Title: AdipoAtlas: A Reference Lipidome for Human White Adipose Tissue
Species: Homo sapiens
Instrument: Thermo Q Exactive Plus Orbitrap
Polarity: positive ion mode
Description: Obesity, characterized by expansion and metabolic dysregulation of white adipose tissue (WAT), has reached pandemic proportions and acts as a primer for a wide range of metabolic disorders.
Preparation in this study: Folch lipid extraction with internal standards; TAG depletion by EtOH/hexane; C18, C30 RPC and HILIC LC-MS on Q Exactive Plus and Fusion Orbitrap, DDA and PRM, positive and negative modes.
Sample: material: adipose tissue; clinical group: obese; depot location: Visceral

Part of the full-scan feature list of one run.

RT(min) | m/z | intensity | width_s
4.21 | 158.013 | 5.9e6 | 4
4.21 | 175.985 | 5.5e6 | 9
4.21 | 211.013 | 3.4e6 | 4
4.25 | 700.528 | 2.3e7 | 10
4.25 | 702.544 | 1.7e7 | 10
4.25 | 730.576 | 6.2e6 | 13
4.27 | 298.347 | 3.5e7 | 5
4.27 | 159.970 | 8.1e6 | 6
4.28 | 158.027 | 3.5e6 | 8
4.30 | 744.554 | 1.5e7 | 9
4.30 | 742.539 | 5.0e6 | 7
4.32 | 746.570 | 9.4e6 | 11
4.32 | 175.985 | 5.5e6 | 2
4.33 | 718.539 | 1.2e7 | 9
4.33 | 716.523 | 7.1e6 | 8
4.37 | 284.331 | 4.1e6 | 5
4.37 | 165.051 | 3.4e6 | 14
4.38 | 181.029 | 8.5e6 | 11
4.42 | 198.185 | 6.1e6 | 41
4.44 | 157.975 | 2.2e7 | 8
4.46 | 183.062 | 2.7e6 | 19
4.47 | 165.051 | 4.1e6 | 15
4.48 | 175.985 | 5.9e6 | 17
4.49 | 158.027 | 3.7e6 | 15
4.52 | 325.228 | 4.4e6 | 5
4.57 | 158.013 | 1.3e7 | 19
4.57 | 379.249 | 4.7e6 | 14
4.59 | 421.260 | 5.0e6 | 20
4.59 | 183.062 | 3.0e6 | 7
4.65 | 199.001 | 4.2e7 | 44
4.65 | 183.062 | 3.1e6 | 15
4.70 | 158.013 | 1.3e7 | 2
4.70 | 202.180 | 3.4e6 | 6
4.71 | 176.023 | 2.7e6 | 30
4.72 | 214.090 | 7.4e7 | 63
4.72 | 158.027 | 3.9e6 | 7
4.74 | 199.999 | 3.9e6 | 106
4.77 | 198.186 | 6.2e6 | 19
4.78 | 158.027 | 3.5e6 | 6
4.82 | 200.997 | 1.7e7 | 65
4.84 | 159.970 | 9.5e6 | 99
4.84 | 175.985 | 6.2e6 | 12
4.85 | 157.975 | 2.4e7 | 10
4.85 | 158.013 | 1.5e7 | 19
4.85 | 198.186 | 6.1e6 | 2
4.85 | 158.973 | 3.0e6 | 132
4.85 | 176.023 | 3.0e6 | 2
4.87 | 176.023 | 2.7e6 | 4
4.88 | 157.975 | 2.2e7 | 2
4.90 | 211.013 | 4.4e6 | 114
4.91 | 175.985 | 6.1e6 | 13
4.94 | 157.975 | 2.2e7 | 4
4.97 | 176.023 | 2.9e6 | 5
4.97 | 158.027 | 3.7e6 | 9
5.01 | 199.001 | 4.1e7 | 71
5.01 | 181.029 | 1.1e7 | 41
5.01 | 199.039 | 7.9e6 | 102
5.01 | 165.051 | 4.0e6 | 32
5.01 | 401.262 | 3.9e6 | 12
5.01 | 183.062 | 3.0e6 | 10
5.02 | 158.013 | 1.3e7 | 4
5.04 | 443.273 | 3.8e6 | 15
5.04 | 183.062 | 3.0e6 | 4
5.05 | 157.975 | 2.1e7 | 3
5.05 | 158.027 | 3.4e6 | 4
5.07 | 158.973 | 3.0e6 | 66
5.09 | 214.090 | 7.4e7 | 28
5.10 | 183.062 | 3.2e6 | 2
5.14 | 175.985 | 5.6e6 | 4
5.15 | 170.191 | 5.6e6 | 5
5.15 | 176.023 | 2.9e6 | 14
5.16 | 157.975 | 2.2e7 | 10
5.19 | 175.985 | 5.7e6 | 5
5.23 | 200.997 | 1.5e7 | 21
5.23 | 183.062 | 3.1e6 | 4
5.26 | 198.186 | 6.5e6 | 18
5.27 | 165.051 | 3.8e6 | 13
5.32 | 176.023 | 2.8e6 | 19
5.33 | 157.975 | 2.1e7 | 6
5.33 | 175.985 | 5.4e6 | 7
5.36 | 157.975 | 1.8e7 | 5
5.41 | 214.090 | 6.8e7 | 5
5.46 | 157.975 | 2.0e7 | 9
5.46 | 215.093 | 8.1e6 | 139
5.46 | 158.027 | 4.2e6 | 29
5.46 | 216.086 | 3.3e6 | 122
5.46 | 231.116 | 3.2e6 | 151
5.49 | 181.029 | 8.3e6 | 6
5.49 | 465.286 | 2.8e6 | 11
5.51 | 175.985 | 4.6e6 | 5
5.60 | 200.997 | 1.2e7 | 5
5.60 | 181.029 | 1.0e7 | 31
5.60 | 165.051 | 3.4e6 | 46
5.61 | 157.975 | 1.7e7 | 9
5.61 | 175.985 | 4.3e6 | 11
5.66 | 466.330 | 3.8e6 | 9
5.66 | 247.144 | 3.1e6 | 5
5.67 | 200.997 | 1.2e7 | 15
5.67 | 464.314 | 3.2e6 | 7
5.68 | 158.027 | 3.4e6 | 2
